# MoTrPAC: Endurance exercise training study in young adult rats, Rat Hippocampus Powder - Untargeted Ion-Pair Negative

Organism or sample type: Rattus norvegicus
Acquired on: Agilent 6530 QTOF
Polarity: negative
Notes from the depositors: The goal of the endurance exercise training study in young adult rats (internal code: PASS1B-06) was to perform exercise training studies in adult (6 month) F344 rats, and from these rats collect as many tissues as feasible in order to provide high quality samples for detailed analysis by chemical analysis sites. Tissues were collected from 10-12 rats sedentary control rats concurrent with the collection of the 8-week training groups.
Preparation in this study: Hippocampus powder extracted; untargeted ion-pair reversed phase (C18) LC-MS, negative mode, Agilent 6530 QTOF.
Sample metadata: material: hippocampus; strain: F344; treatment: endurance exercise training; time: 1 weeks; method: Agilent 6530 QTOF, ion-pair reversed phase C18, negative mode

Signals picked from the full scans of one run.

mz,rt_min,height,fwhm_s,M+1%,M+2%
844.359,9.01,2.7e3,11,50,-
928.213,9.01,1.9e3,4,73,-
507.142,9.01,1.8e3,8,-,-
651.095,9.01,1.5e3,10,-,-
1090.753,9.05,1.8e3,10,93,-
482.102,9.05,1.3e3,10,-,-
650.096,9.06,2.7e3,12,-,-
948.171,9.06,1.7e3,8,44,-
1092.253,9.06,1.3e3,6,-,-
802.315,9.06,9.7e2,12,-,-
261.073,9.08,2.9e3,6,-,-
939.205,9.08,1.6e3,11,-,-
909.221,9.08,1.5e3,9,60,-
1055.269,9.08,1.4e3,6,146,-
773.197,9.10,2.9e3,6,30,-
667.064,9.10,2.7e3,12,38,59
1007.240,9.10,1.5e3,7,52,66
895.204,9.10,1.2e3,7,-,-
247.057,9.11,2.2e3,6,-,-
903.174,9.11,1.5e3,7,49,-
931.204,9.11,1.5e3,8,55,-
1029.222,9.11,1.4e3,4,-,-
395.090,9.11,1.2e3,12,-,-
1166.276,9.11,1.1e3,7,77,-
117.020,9.15,3.5e3,9,-,-
881.190,9.15,1.5e3,7,-,-
279.010,9.16,2.5e3,5,-,-
397.036,9.16,2.1e3,6,-,-
734.066,9.16,1.3e3,15,-,-
1038.021,9.18,4.3e3,6,22,-
1148.222,9.18,1.5e3,5,93,-
257.027,9.18,1.3e3,5,-,-
391.020,9.18,1.2e3,4,-,-
1170.208,9.18,1.0e3,4,87,-
564.064,9.20,1.4e3,7,-,-
866.142,9.21,4.2e3,8,29,-
888.124,9.21,1.6e3,7,-,-
1099.155,9.21,1.4e3,6,-,-
1077.176,9.23,3.1e3,7,34,-
421.065,9.23,3.1e3,6,-,-
304.061,9.23,2.1e3,6,-,-
210.029,9.23,1.7e3,6,-,-
1093.149,9.23,1.2e3,4,-,-
843.136,9.25,4.5e3,5,-,-
236.024,9.25,3.2e3,6,-,-
1076.153,9.25,2.6e3,4,-,-
887.099,9.25,2.4e3,5,-,-
768.127,9.25,2.4e3,7,-,-
1054.171,9.25,2.2e3,4,-,-
676.063,9.25,2.1e3,5,-,-
443.047,9.25,2.0e3,6,-,-
1098.135,9.25,2.0e3,4,-,-
557.092,9.25,1.9e3,7,-,-
909.079,9.25,1.4e3,6,-,-
501.030,9.25,1.2e3,4,-,-
1120.116,9.25,1.1e3,5,-,-
528.026,9.25,1.1e3,5,-,-
1001.143,9.25,1.1e3,4,-,-
415.112,9.25,1.0e3,10,-,-
761.041,9.25,9.9e2,4,-,-
1101.156,9.26,1.6e3,7,54,-
790.109,9.26,1.2e3,6,-,-
78.960,9.26,1.1e3,5,-,-
1079.175,9.28,4.6e3,4,-,-
61.989,9.28,3.7e3,6,-,-
1035.212,9.28,3.5e3,5,41,27
931.134,9.28,1.9e3,5,-,-
860.126,9.28,1.4e3,8,-,-
322.044,9.30,3.3e3,5,-,-
1048.121,9.30,3.2e3,4,56,-
1070.101,9.30,2.1e3,4,-,-
404.151,9.30,1.7e3,6,-,-
720.098,9.30,1.7e3,5,-,-
717.125,9.30,1.5e3,4,-,-
783.096,9.30,1.5e3,4,-,-
711.108,9.30,1.2e3,4,-,-
859.069,9.31,4.1e3,5,-,-
820.048,9.31,3.8e3,4,29,-
346.124,9.31,1.0e3,7,-,-
905.028,9.31,9.7e2,6,-,-
672.008,9.33,4.4e3,4,-,-
669.034,9.33,2.0e3,4,-,-
951.132,9.33,1.5e3,6,39,-
663.016,9.33,1.3e3,4,-,-
934.094,9.33,1.1e3,6,-,-
1191.039,9.33,9.9e2,7,-,-
133.015,9.35,2.4e3,4,-,-
1197.050,9.35,2.2e3,7,39,-
839.092,9.35,2.0e3,7,-,-
912.113,9.35,1.7e3,11,-,-
603.003,9.35,1.1e3,6,-,-
330.045,9.36,3.1e3,4,-,-
1177.199,9.36,1.9e3,10,69,-
969.047,9.36,1.2e3,5,-,-
1054.020,9.36,1.1e3,5,-,-
1169.056,9.36,1.0e3,6,-,-
705.999,9.38,4.6e3,4,-,-
787.111,9.38,3.0e3,3,-,-
823.083,9.38,2.3e3,7,-,-
664.973,9.38,2.1e3,6,-,-
